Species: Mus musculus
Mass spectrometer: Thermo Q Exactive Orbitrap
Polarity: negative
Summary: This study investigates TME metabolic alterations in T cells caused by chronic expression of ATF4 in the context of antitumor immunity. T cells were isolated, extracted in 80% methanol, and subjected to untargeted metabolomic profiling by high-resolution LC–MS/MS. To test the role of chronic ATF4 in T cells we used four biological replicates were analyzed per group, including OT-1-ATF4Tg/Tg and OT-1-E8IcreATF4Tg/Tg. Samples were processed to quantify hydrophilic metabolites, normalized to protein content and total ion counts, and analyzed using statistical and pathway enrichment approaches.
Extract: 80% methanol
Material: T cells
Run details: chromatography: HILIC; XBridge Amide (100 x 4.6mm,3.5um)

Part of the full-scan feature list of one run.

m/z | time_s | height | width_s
129.0606 | 954 | 3.9e4 | 39
155.0825 | 954 | 3.8e4 | 180
129.0193 | 955 | 1.3e5 | 7
89.0148 | 955 | 8.1e4 | 9
141.0112 | 957 | 4.5e4 | 15
134.0538 | 957 | 2.3e4 | 65
89.0217 | 959 | 3.9e5 | 14
130.0511 | 959 | 3.3e5 | 82
130.0933 | 959 | 2.2e5 | 9
89.0016 | 959 | 1.6e5 | 14
130.0951 | 959 | 1.1e5 | 29
186.1136 | 959 | 5.0e4 | 195
119.0305 | 959 | 4.6e4 | 55
116.0775 | 959 | 3.8e4 | 10
170.9022 | 959 | 2.2e4 | 41
89.0336 | 961 | 7.1e4 | 24
132.8678 | 961 | 2.4e4 | 62
198.1134 | 961 | 2.2e4 | 50
89.0220 | 962 | 4.2e5 | 38
129.0194 | 962 | 1.4e5 | 55
239.0770 | 962 | 4.4e4 | 132
163.0805 | 962 | 3.5e4 | 113
143.0826 | 962 | 2.9e4 | 148
163.0149 | 962 | 2.5e4 | 57
198.0746 | 962 | 2.4e4 | 31
155.0713 | 962 | 2.1e4 | 63
131.0662 | 964 | 3.3e4 | 46
129.0518 | 964 | 2.9e4 | 15
156.9838 | 964 | 2.4e4 | 24
131.0762 | 966 | 3.4e4 | 55
276.9496 | 966 | 2.2e4 | 15
184.0614 | 967 | 2.2e4 | 151
338.9889 | 969 | 2.5e4 | 103
141.0219 | 973 | 3.8e4 | 26
119.0392 | 974 | 4.5e4 | 38
90.0306 | 974 | 3.3e4 | 12
89.0343 | 976 | 9.8e4 | 27
72.9932 | 976 | 3.5e4 | 56
574.6919 | 976 | 3.3e4 | 17
89.1132 | 978 | 3.6e5 | 12
89.0151 | 978 | 7.8e4 | 19
129.2097 | 978 | 3.9e4 | 10
88.8490 | 978 | 3.7e4 | 21
544.6795 | 978 | 3.6e4 | 17
180.0778 | 978 | 3.0e4 | 247
129.7766 | 978 | 2.5e4 | 7
89.1127 | 979 | 4.3e5 | 27
130.2430 | 979 | 2.7e5 | 10
129.9308 | 979 | 1.9e5 | 14
116.2029 | 979 | 9.9e4 | 10
227.2015 | 979 | 6.8e4 | 330
115.9399 | 979 | 6.7e4 | 12
119.1712 | 979 | 5.2e4 | 12
141.1928 | 979 | 5.0e4 | 10
140.8406 | 979 | 3.4e4 | 33
128.1874 | 979 | 3.3e4 | 12
127.9967 | 979 | 3.1e4 | 45
131.2288 | 979 | 3.1e4 | 27
130.9136 | 979 | 2.7e4 | 21
157.1971 | 979 | 2.2e4 | 19
119.0001 | 979 | 2.2e4 | 118
130.0823 | 981 | 3.0e5 | 53
116.0679 | 981 | 9.3e4 | 26
71.0139 | 981 | 8.6e4 | 448
165.0670 | 981 | 4.1e4 | 77
118.8982 | 981 | 3.4e4 | 17
128.9015 | 981 | 2.6e4 | 27
127.8828 | 981 | 2.3e4 | 33
232.0825 | 981 | 2.2e4 | 14
88.9365 | 983 | 3.1e5 | 10
89.0150 | 983 | 8.2e4 | 9
130.2445 | 983 | 5.8e4 | 17
130.0703 | 983 | 5.0e4 | 39
173.1012 | 983 | 3.6e4 | 55
90.0306 | 983 | 2.8e4 | 14
207.0509 | 983 | 2.7e4 | 43
130.1042 | 985 | 5.6e4 | 39
225.1243 | 985 | 3.9e4 | 190
176.0928 | 985 | 2.8e4 | 98
175.0724 | 985 | 2.5e4 | 57
120.0383 | 986 | 2.8e5 | 31
141.0227 | 986 | 4.1e4 | 19
388.9446 | 986 | 3.7e4 | 57
131.0764 | 986 | 3.6e4 | 17
199.0724 | 986 | 3.4e4 | 68
119.0699 | 986 | 2.6e4 | 79
89.0473 | 988 | 1.8e5 | 34
169.0619 | 988 | 3.5e4 | 87
180.0377 | 988 | 2.3e4 | 26
156.9841 | 988 | 2.3e4 | 15
129.9329 | 990 | 1.1e5 | 9
89.0219 | 991 | 3.5e5 | 21
89.0459 | 991 | 8.2e4 | 10
151.0235 | 991 | 2.8e4 | 156
89.0013 | 993 | 1.4e5 | 15
89.0338 | 993 | 8.5e4 | 26
278.9288 | 995 | 2.8e4 | 203
118.0226 | 995 | 2.7e4 | 134
130.1270 | 997 | 1.2e5 | 62
119.0393 | 998 | 4.8e4 | 41
99.0087 | 1000 | 5.2e4 | 24
92.0115 | 1000 | 2.6e4 | 58
199.0974 | 1000 | 2.5e4 | 29
124.0032 | 1000 | 2.1e4 | 9
156.9977 | 1002 | 5.5e4 | 45
220.9709 | 1002 | 3.7e4 | 36
158.9701 | 1002 | 2.8e4 | 27
295.0253 | 1002 | 2.3e4 | 27
115.0765 | 1002 | 2.3e4 | 63
221.0305 | 1002 | 2.1e4 | 31
89.1133 | 1003 | 2.3e5 | 12
250.9813 | 1003 | 1.2e5 | 31
127.0013 | 1003 | 6.0e4 | 41
293.0282 | 1003 | 5.3e4 | 26
252.9783 | 1003 | 4.1e4 | 36
227.1035 | 1003 | 4.1e4 | 57
213.0880 | 1003 | 2.2e4 | 34
130.0593 | 1005 | 3.0e5 | 233
196.9942 | 1005 | 4.7e4 | 82
165.0783 | 1005 | 2.4e4 | 122
157.0699 | 1005 | 2.4e4 | 70
186.0771 | 1007 | 5.3e4 | 122
170.0822 | 1007 | 2.2e4 | 24
156.9976 | 1009 | 5.0e4 | 7
190.0508 | 1009 | 2.9e4 | 194
118.8986 | 1009 | 2.7e4 | 29
149.0245 | 1009 | 2.4e4 | 48
131.0349 | 1010 | 2.2e5 | 50
119.0307 | 1010 | 5.2e4 | 53
155.0461 | 1010 | 4.6e4 | 148
118.0759 | 1010 | 3.6e4 | 70
143.0826 | 1010 | 2.6e4 | 70
120.0382 | 1012 | 2.5e5 | 7
89.0343 | 1012 | 7.1e4 | 12
255.1074 | 1012 | 4.8e4 | 27
60.0199 | 1012 | 3.3e4 | 55
260.1119 | 1012 | 3.2e4 | 201
170.0459 | 1012 | 2.4e4 | 225
271.0811 | 1014 | 3.5e4 | 34
89.1128 | 1015 | 3.2e5 | 14
130.2431 | 1015 | 2.2e5 | 7
116.2029 | 1015 | 7.9e4 | 21
110.0247 | 1015 | 7.5e4 | 509
213.1244 | 1015 | 5.7e4 | 206
116.1052 | 1015 | 4.3e4 | 60
131.0662 | 1015 | 3.0e4 | 29
141.1927 | 1015 | 2.5e4 | 15
209.0809 | 1015 | 2.4e4 | 34
130.0822 | 1017 | 3.0e5 | 45
142.0872 | 1017 | 3.4e4 | 41
110.0358 | 1017 | 2.9e4 | 21
130.0511 | 1021 | 3.0e5 | 24
89.0471 | 1021 | 1.8e5 | 48
131.0820 | 1021 | 1.1e5 | 26
174.1077 | 1021 | 5.9e4 | 33
119.0391 | 1021 | 5.2e4 | 33
94.9806 | 1022 | 1.8e5 | 390
89.0015 | 1022 | 1.6e5 | 26
89.0151 | 1022 | 1.5e5 | 10
130.0706 | 1022 | 8.9e4 | 9
227.1400 | 1022 | 8.7e4 | 429
89.0330 | 1022 | 8.5e4 | 10
131.0349 | 1024 | 2.1e5 | 36
256.2362 | 1024 | 8.7e4 | 330
253.2172 | 1024 | 7.8e4 | 382
156.9977 | 1024 | 5.8e4 | 60
269.2483 | 1024 | 5.2e4 | 154
77.0156 | 1024 | 3.5e4 | 69
108.9018 | 1024 | 2.3e4 | 60
145.0507 | 1026 | 1.8e5 | 268
128.0403 | 1026 | 3.3e4 | 10
173.1183 | 1026 | 2.5e4 | 118
89.0341 | 1027 | 7.9e4 | 24
243.0620 | 1027 | 3.5e4 | 189
90.0305 | 1027 | 2.9e4 | 29
131.0462 | 1027 | 2.6e4 | 45
157.0057 | 1027 | 2.3e4 | 70
234.1075 | 1027 | 2.1e4 | 22
62.0213 | 1031 | 3.8e4 | 72
60.0198 | 1031 | 2.9e4 | 17
130.2429 | 1033 | 2.2e5 | 12
119.0310 | 1033 | 4.4e4 | 39
243.0983 | 1033 | 3.1e4 | 100
181.0913 | 1033 | 2.2e4 | 15
130.0828 | 1034 | 2.8e5 | 62
132.9463 | 1034 | 1.1e5 | 413
141.0112 | 1034 | 4.2e4 | 9
167.0350 | 1034 | 3.9e4 | 299
141.0669 | 1034 | 3.3e4 | 129
128.0304 | 1034 | 3.2e4 | 39
89.1127 | 1036 | 3.4e5 | 38
130.0702 | 1036 | 5.8e4 | 45
130.0966 | 1036 | 5.7e4 | 31
131.0660 | 1036 | 3.5e4 | 15
78.9861 | 1036 | 2.3e4 | 94
208.0727 | 1036 | 2.2e4 | 27
211.0723 | 1036 | 2.2e4 | 38
130.2436 | 1038 | 1.5e5 | 5
89.0151 | 1038 | 1.0e5 | 22
89.0353 | 1038 | 4.5e4 | 7
